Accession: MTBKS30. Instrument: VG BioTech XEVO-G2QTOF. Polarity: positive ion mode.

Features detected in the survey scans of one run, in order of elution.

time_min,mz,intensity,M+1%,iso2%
1.16,150.059,1.2e2,-,-
1.17,275.991,1.7e2,-,-
1.17,349.958,1.2e2,-,-
1.17,172.100,1.5e2,-,-
1.17,186.075,1.9e2,-,-
1.17,277.068,1.9e2,-,-
1.17,130.966,4.5e2,-,-
1.17,143.033,4.4e2,-,-
1.18,344.089,1.9e2,-,-
1.18,133.051,1.3e2,-,-
1.18,139.036,1.2e2,-,-
1.18,210.921,2.5e2,-,-
1.18,138.054,1.6e2,-,-
1.18,210.932,1.3e2,-,-
1.18,307.086,1.3e2,-,-
1.18,160.098,2.4e2,-,-
1.19,142.123,3.6e2,-,-
1.19,204.086,2.6e2,-,-
1.19,162.078,1.5e2,-,-
1.19,263.059,1.9e2,-,-
1.19,128.070,4.3e2,-,-
1.19,405.012,2.8e2,-,-
1.19,85.030,1.6e2,-,-
1.19,153.129,1.4e2,-,-
1.20,259.960,2.3e2,-,-
1.20,193.928,1.3e2,-,-
1.20,172.097,1.2e2,-,-
1.20,619.981,1.7e2,-,-
1.20,156.967,1.3e2,-,-
1.20,158.002,1.3e2,-,-
1.20,72.083,1.2e2,-,-
1.20,381.076,4.2e2,-,-
1.20,186.078,1.9e2,-,-
1.20,171.029,1.7e2,-,-
1.21,148.061,3.2e2,-,-
1.21,291.954,2.3e2,-,-
1.21,72.080,2.2e2,-,-
1.21,307.101,2.0e2,-,-
1.21,145.049,1.8e2,-,-
1.21,232.120,1.4e2,-,-
1.22,193.923,2.7e2,-,-
1.22,85.030,2.3e2,-,-
1.22,152.056,2.3e2,-,-
1.22,396.040,1.5e2,-,-
1.22,124.039,5.4e2,-,-
1.22,256.085,3.8e2,-,-
1.22,128.072,2.8e2,-,-
1.22,133.050,1.2e2,-,-
1.22,160.062,2.3e2,-,-
1.22,152.059,1.7e2,-,-
1.22,97.028,1.4e2,-,-
1.25,146.117,3.7e2,-,-
1.25,263.013,3.4e2,-,-
1.25,202.950,3.2e2,-,-
1.25,147.075,2.8e2,-,-
1.25,146.093,2.8e2,-,-
1.25,113.965,2.3e2,-,-
1.25,128.018,1.4e2,-,-
1.25,139.002,2.6e2,-,-
1.26,111.007,1.6e2,-,-
1.26,172.065,1.2e2,-,-
1.26,110.008,1.4e2,-,-
1.26,118.941,1.3e2,-,-
1.26,145.965,1.2e2,-,-
1.26,204.087,3.2e2,-,-
1.26,163.943,1.4e2,-,-
1.27,189.040,4.5e2,-,-
1.27,201.954,2.2e2,-,-
1.27,210.922,1.5e2,-,-
1.27,219.100,1.3e2,-,-
1.27,260.975,1.2e2,-,-
1.27,291.956,1.9e2,-,-
1.27,277.040,1.4e2,-,-
1.28,115.036,2.5e2,-,-
1.28,405.009,2.2e2,-,-
1.28,160.060,3.9e2,-,-
1.28,343.919,1.8e2,-,-
1.28,396.033,1.5e2,-,-
1.28,131.035,1.3e2,-,-
1.28,130.053,3.0e2,-,-
1.28,350.043,1.5e2,-,-
1.29,166.085,4.2e2,-,-
1.29,186.959,2.4e2,-,-
1.29,130.086,1.5e2,-,-
1.29,101.062,1.3e2,-,-
1.29,175.021,1.3e2,-,-
1.29,153.076,1.2e2,-,-
1.29,451.020,2.4e2,-,-
1.29,161.056,2.1e2,-,-
1.29,110.009,1.7e2,-,-
1.30,335.081,4.2e2,-,-
1.30,204.120,2.4e2,-,-
1.30,117.054,1.7e2,-,-
1.30,337.090,5.0e2,-,-
1.30,160.057,3.0e2,-,-
1.30,150.054,2.3e2,-,-
1.30,172.060,2.3e2,-,-
1.30,202.950,2.1e2,-,-
1.30,141.019,1.4e2,-,-
1.30,259.956,1.2e2,-,-
1.31,352.045,3.3e2,35,-
1.31,127.041,2.8e2,-,-
1.31,127.038,4.0e2,-,-
1.31,350.032,1.5e2,-,-
1.31,332.017,1.5e2,-,-
1.31,176.091,1.2e2,-,-
1.31,143.030,1.7e2,-,-
1.32,142.122,2.9e2,-,-
1.32,145.051,2.2e2,-,-
1.32,147.078,2.1e2,-,-
1.32,381.078,1.8e2,-,-
1.32,107.950,1.4e2,-,-
1.32,138.055,1.5e2,-,-
1.32,396.036,1.3e2,-,-
1.33,172.096,2.7e2,-,-
1.33,162.071,1.4e2,-,-
1.33,322.037,1.2e2,-,-
1.33,133.034,1.8e2,-,-
1.33,142.119,4.9e2,-,-
1.33,188.089,3.2e2,-,-
1.34,188.127,2.6e2,-,-
1.34,181.054,2.4e2,-,-
1.34,177.042,2.1e2,-,-
1.34,142.126,2.0e2,-,-
1.34,143.958,1.6e2,-,-
1.34,172.057,1.3e2,-,-
1.34,139.960,1.3e2,-,-
1.34,147.032,1.3e2,-,-
1.34,201.958,1.9e2,-,-
1.34,342.176,1.5e2,-,-
1.34,381.072,1.4e2,-,-
1.34,263.956,1.2e2,-,-
1.34,162.075,1.8e2,-,-
1.34,290.009,1.5e2,-,-
1.34,172.978,3.4e2,-,-
1.34,111.009,2.1e2,-,-
1.34,97.028,1.4e2,-,-
1.34,118.944,1.2e2,-,-
1.35,150.057,3.3e2,-,-
1.35,133.032,1.8e2,-,-
1.35,151.038,1.6e2,-,-
1.35,337.085,3.7e2,-,-
1.35,147.027,1.4e2,-,-
1.35,188.056,1.2e2,-,-
1.35,157.014,4.9e2,-,-
1.35,143.038,2.0e2,-,-
1.35,344.090,1.5e2,-,-
1.35,142.122,2.8e2,-,-
1.35,188.092,2.5e2,-,-
1.35,116.070,2.4e2,-,-
1.35,279.108,2.3e2,-,-
1.35,149.957,1.4e2,-,-
1.35,292.025,1.2e2,-,-
1.35,231.094,1.2e2,-,-
1.36,277.032,3.3e2,-,-
1.36,127.036,2.1e2,-,-
1.36,148.060,3.7e2,-,-
1.36,291.952,3.1e2,-,-
1.36,277.070,2.3e2,-,-
1.36,99.043,2.0e2,-,-
1.36,322.032,1.5e2,-,-
1.36,133.050,1.2e2,-,-
1.36,381.090,1.2e2,-,-
1.36,188.131,2.2e2,-,-
1.37,172.975,2.9e2,-,-
1.37,220.119,1.9e2,-,-
1.37,151.042,1.3e2,-,-
1.37,142.124,1.5e2,-,-
1.37,115.039,2.5e2,-,-
1.37,186.954,2.1e2,-,-
1.37,352.052,1.6e2,-,-
1.37,155.036,1.4e2,-,-
1.37,337.092,2.2e2,-,-
1.37,215.137,1.8e2,-,-
1.37,147.078,1.6e2,-,-
1.37,162.077,1.5e2,-,-
1.37,263.959,1.3e2,-,-
1.38,98.984,2.5e2,-,-
1.38,189.044,1.5e2,-,-
1.38,113.962,2.6e2,-,-
1.38,156.965,1.2e2,-,-
1.39,172.099,2.2e2,-,-
1.39,279.098,1.7e2,-,-
1.39,223.065,1.2e2,-,-
1.39,163.063,1.2e2,-,-
1.39,145.049,2.8e2,-,-
1.39,117.053,2.4e2,-,-
1.39,116.073,1.9e2,-,-
1.39,344.103,1.8e2,-,-
1.39,162.075,1.7e2,-,-
1.39,128.021,1.5e2,-,-
1.39,135.940,1.2e2,-,-
1.39,120.064,1.2e2,-,-
1.39,542.067,1.2e2,-,-
1.39,186.957,2.9e2,-,-
1.39,220.118,1.9e2,-,-
1.39,117.936,1.3e2,-,-
1.39,159.970,1.2e2,-,-
1.39,132.138,4.3e2,-,-
1.39,344.095,2.4e2,-,-
1.39,263.019,2.0e2,-,-
1.39,175.022,1.9e2,-,-
1.39,85.029,1.5e2,-,-
1.39,99.045,1.3e2,-,-
1.39,230.158,1.2e2,-,-
1.40,352.037,1.6e2,-,-
1.40,137.044,1.3e2,-,-
1.40,337.078,1.3e2,-,-
1.40,158.120,1.2e2,-,-
1.40,344.088,1.4e2,-,-
1.40,350.028,1.2e2,-,-
1.40,127.040,2.0e2,-,-
1.40,177.039,1.2e2,-,-
1.40,381.083,2.1e2,-,-
1.40,279.101,1.9e2,-,-
1.41,184.984,1.4e2,-,-
1.41,291.951,3.7e2,-,-
1.41,189.041,2.4e2,-,-
1.41,190.106,1.7e2,-,-
1.41,151.037,1.4e2,-,-
1.41,215.137,1.3e2,-,-
1.41,115.035,2.7e2,-,-
1.41,145.052,2.1e2,-,-
1.41,181.060,1.9e2,-,-
1.41,149.929,1.4e2,-,-
1.42,181.052,4.4e2,-,-
1.42,182.984,2.1e2,-,-
1.42,277.035,3.6e2,-,-
1.42,158.002,3.5e2,-,-
1.42,352.048,1.9e2,-,-
1.42,241.151,1.5e2,-,-
1.42,335.073,5.2e2,-,-
1.42,127.037,2.6e2,-,-
1.42,291.957,2.4e2,-,-
1.42,130.007,2.1e2,-,-
1.42,230.990,1.6e2,-,-
1.42,143.034,2.5e2,-,-
1.42,135.945,2.1e2,-,-
1.42,381.078,2.1e2,-,-
1.45,113.963,1.9e2,-,-
1.45,147.029,1.9e2,-,-
1.45,171.028,1.3e2,-,-
1.45,128.948,3.2e2,-,-
1.45,137.047,1.8e2,-,-
1.45,134.045,1.2e2,-,-
1.45,337.093,2.1e2,-,-
1.46,352.044,2.4e2,-,-
1.46,344.918,1.5e2,-,-
1.46,143.030,1.7e2,-,-
1.46,101.058,1.5e2,-,-
1.46,154.085,2.9e2,-,-
1.46,153.040,2.6e2,-,-
1.46,204.034,2.3e2,-,-
1.46,117.054,1.2e2,-,-
1.47,199.151,1.8e2,-,-
1.47,118.941,1.6e2,-,-
1.47,98.982,1.5e2,-,-
1.47,223.064,1.3e2,-,-
1.47,337.086,4.3e2,-,-
1.47,393.977,3.1e2,-,-
1.47,206.013,1.4e2,-,-
1.47,269.150,2.0e2,-,-
1.47,145.045,1.5e2,-,-
1.48,175.024,1.5e2,-,-
1.48,241.152,2.8e2,-,-
1.48,182.979,2.6e2,-,-
1.48,188.128,2.3e2,-,-
1.48,147.076,1.7e2,-,-
1.48,189.046,1.2e2,-,-
1.48,144.101,3.4e2,-,-
1.48,291.956,3.2e2,-,-
1.48,162.072,1.7e2,-,-
1.48,147.032,1.4e2,-,-
1.48,151.036,1.4e2,-,-
1.48,159.969,1.3e2,-,-
1.48,127.040,2.1e2,-,-
1.48,343.916,1.7e2,-,-
1.48,110.008,1.4e2,-,-
1.48,193.926,1.3e2,-,-
1.48,273.941,1.2e2,-,-
1.49,206.008,2.3e2,-,-
1.49,287.975,1.5e2,-,-
1.49,174.116,1.4e2,-,-
1.49,161.051,1.3e2,-,-
1.49,172.094,3.5e2,-,-
1.49,101.061,1.7e2,-,-
1.49,353.049,1.4e2,-,-
1.49,200.163,1.2e2,-,-
1.49,291.952,3.8e2,-,-
1.49,186.112,2.0e2,-,-
1.49,381.081,1.9e2,-,-
1.49,139.039,1.2e2,-,-
1.50,263.954,3.2e2,-,-
1.50,157.018,2.4e2,-,-
1.50,437.968,1.8e2,-,-
1.50,145.048,1.4e2,-,-
1.50,137.062,2.0e2,-,-
1.50,147.078,1.5e2,-,-
1.50,337.090,2.6e2,-,-
1.50,206.015,2.5e2,-,-
1.50,181.050,2.1e2,-,-
1.50,118.944,1.9e2,-,-
1.50,154.083,1.5e2,-,-
1.51,307.084,1.5e2,-,-
1.51,287.979,1.3e2,-,-
1.51,184.982,1.3e2,-,-
1.51,153.126,1.4e2,-,-
1.51,352.037,1.2e2,-,-
1.51,111.007,3.6e2,-,-
1.51,143.956,2.3e2,-,-
1.51,381.074,2.2e2,-,-
1.51,157.999,1.8e2,-,-
1.51,186.952,1.6e2,-,-
1.51,151.035,1.3e2,-,-
1.52,157.013,5.2e2,-,-
1.52,291.945,3.8e2,-,-
1.52,172.059,2.5e2,-,-
1.52,163.938,1.5e2,-,-
1.52,174.111,1.5e2,-,-
1.52,158.153,1.5e2,-,-
1.52,186.113,1.4e2,-,-
1.52,332.562,1.2e2,-,-
1.52,148.059,3.4e2,-,-
1.52,175.024,2.0e2,-,-
1.53,190.069,3.1e2,-,-
1.53,113.963,2.1e2,-,-
1.53,147.025,1.6e2,-,-
1.53,206.016,1.3e2,-,-
1.53,127.038,2.0e2,-,-
1.53,204.084,1.4e2,-,-
1.53,102.054,1.4e2,-,-
1.53,152.055,1.3e2,-,-
1.54,201.956,4.6e2,-,-
1.54,200.158,1.9e2,-,-
1.54,294.190,1.6e2,-,-
1.54,160.107,2.3e2,-,-
1.54,98.983,1.3e2,-,-
1.54,146.078,1.2e2,-,-
1.54,277.069,1.2e2,-,-
1.54,242.065,2.8e2,-,-
1.55,344.095,3.6e2,-,-
1.55,291.946,2.8e2,-,-
1.55,229.148,2.3e2,-,-
1.55,130.007,1.8e2,-,-
1.55,206.009,1.7e2,-,-
1.55,158.008,1.4e2,-,-
1.55,172.064,1.6e2,-,-
1.55,160.095,1.2e2,-,-
1.55,165.057,1.2e2,-,-
1.55,128.950,4.2e2,-,-
1.55,229.159,3.2e2,-,-
1.55,256.127,1.4e2,-,-
1.55,118.942,1.4e2,-,-
1.56,148.060,3.6e2,-,-
1.56,123.055,1.6e2,-,-
1.56,120.064,1.3e2,-,-
1.56,230.985,1.2e2,-,-
1.56,202.951,2.8e2,-,-
1.56,189.038,1.7e2,-,-
1.56,158.002,2.1e2,-,-
1.56,228.962,1.6e2,-,-
1.56,143.957,1.6e2,-,-
1.56,241.159,1.5e2,-,-
1.57,127.038,1.7e2,-,-
1.57,147.074,1.5e2,-,-
1.57,147.029,2.0e2,-,-
1.57,182.085,1.9e2,-,-
1.57,84.044,1.8e2,-,-
1.57,146.080,1.7e2,-,-
1.57,172.097,1.4e2,-,-
1.57,153.037,2.6e2,-,-
1.58,294.186,2.2e2,-,-
1.58,190.067,2.2e2,-,-
1.58,130.007,1.9e2,-,-
1.58,343.910,1.2e2,-,-
1.58,198.146,4.7e2,-,-
1.58,157.011,3.4e2,-,-
1.58,664.114,1.2e2,-,-
1.59,162.076,1.3e2,-,-
1.59,123.054,1.9e2,-,-
1.59,142.085,1.6e2,-,-
1.59,182.079,3.0e2,-,-
1.59,160.108,2.8e2,-,-
1.59,184.985,1.4e2,-,-
1.59,128.021,1.2e2,-,-
1.60,277.030,1.8e2,-,-
1.60,344.084,2.8e2,-,-
1.60,428.035,2.1e2,-,-
1.60,111.007,1.7e2,-,-
1.60,193.922,1.4e2,-,-
1.60,145.048,1.3e2,-,-
1.60,158.005,2.1e2,-,-
1.60,346.128,2.1e2,-,-
1.60,206.011,1.3e2,-,-
1.61,190.071,3.4e2,-,-
1.61,159.968,1.7e2,-,-
1.61,143.960,1.6e2,-,-
1.61,118.940,1.2e2,-,-
1.61,188.093,5.2e2,-,-
1.61,202.954,2.1e2,-,-
